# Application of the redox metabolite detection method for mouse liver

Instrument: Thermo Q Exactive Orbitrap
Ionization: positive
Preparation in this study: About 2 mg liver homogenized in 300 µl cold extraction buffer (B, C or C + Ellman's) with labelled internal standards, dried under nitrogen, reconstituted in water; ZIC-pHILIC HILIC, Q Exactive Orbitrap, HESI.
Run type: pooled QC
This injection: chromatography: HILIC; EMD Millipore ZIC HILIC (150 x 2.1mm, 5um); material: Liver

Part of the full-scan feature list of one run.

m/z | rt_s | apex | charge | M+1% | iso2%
658.614 | 1220 | 2.9e4 | - | - | -
544.688 | 1220 | 2.3e4 | - | - | -
300.811 | 1221 | 1.5e5 | - | - | -
558.664 | 1221 | 7.2e4 | - | - | -
784.617 | 1221 | 2.8e4 | - | - | -
560.661 | 1221 | 2.8e4 | - | - | -
642.640 | 1221 | 2.3e4 | - | - | -
400.767 | 1223 | 3.9e4 | - | - | -
537.679 | 1223 | 2.3e4 | - | - | -
622.726 | 1224 | 4.8e4 | - | - | -
624.724 | 1224 | 2.7e4 | - | - | -
644.707 | 1224 | 2.6e4 | - | - | -
438.752 | 1226 | 3.0e4 | - | - | -
600.654 | 1226 | 2.3e4 | - | - | -
574.637 | 1229 | 6.3e4 | - | - | -
736.593 | 1229 | 4.2e4 | - | - | -
538.680 | 1229 | 3.9e4 | - | - | -
780.613 | 1229 | 2.4e4 | - | - | -
398.769 | 1230 | 1.0e5 | - | - | -
356.778 | 1230 | 8.2e4 | - | - | -
438.723 | 1230 | 6.4e4 | - | - | -
660.682 | 1230 | 6.1e4 | - | - | -
454.697 | 1230 | 4.0e4 | - | - | -
338.831 | 1230 | 3.3e4 | - | - | -
652.610 | 1230 | 3.0e4 | - | - | -
674.588 | 1230 | 2.9e4 | - | - | -
114.055 | 1230 | 2.5e4 | - | - | -
441.261 | 1230 | 2.4e4 | - | - | -
354.779 | 1232 | 2.1e5 | - | - | -
476.744 | 1232 | 6.7e4 | - | - | -
598.682 | 1232 | 5.7e4 | - | - | -
177.879 | 1232 | 4.9e4 | - | - | -
636.637 | 1232 | 3.9e4 | - | - | -
562.724 | 1232 | 3.6e4 | - | - | -
836.548 | 1232 | 3.4e4 | - | - | -
717.613 | 1232 | 2.5e4 | - | - | -
436.725 | 1233 | 1.3e5 | - | - | -
552.656 | 1233 | 4.9e4 | - | - | -
516.698 | 1233 | 3.8e4 | - | - | -
544.668 | 1233 | 2.5e4 | - | - | -
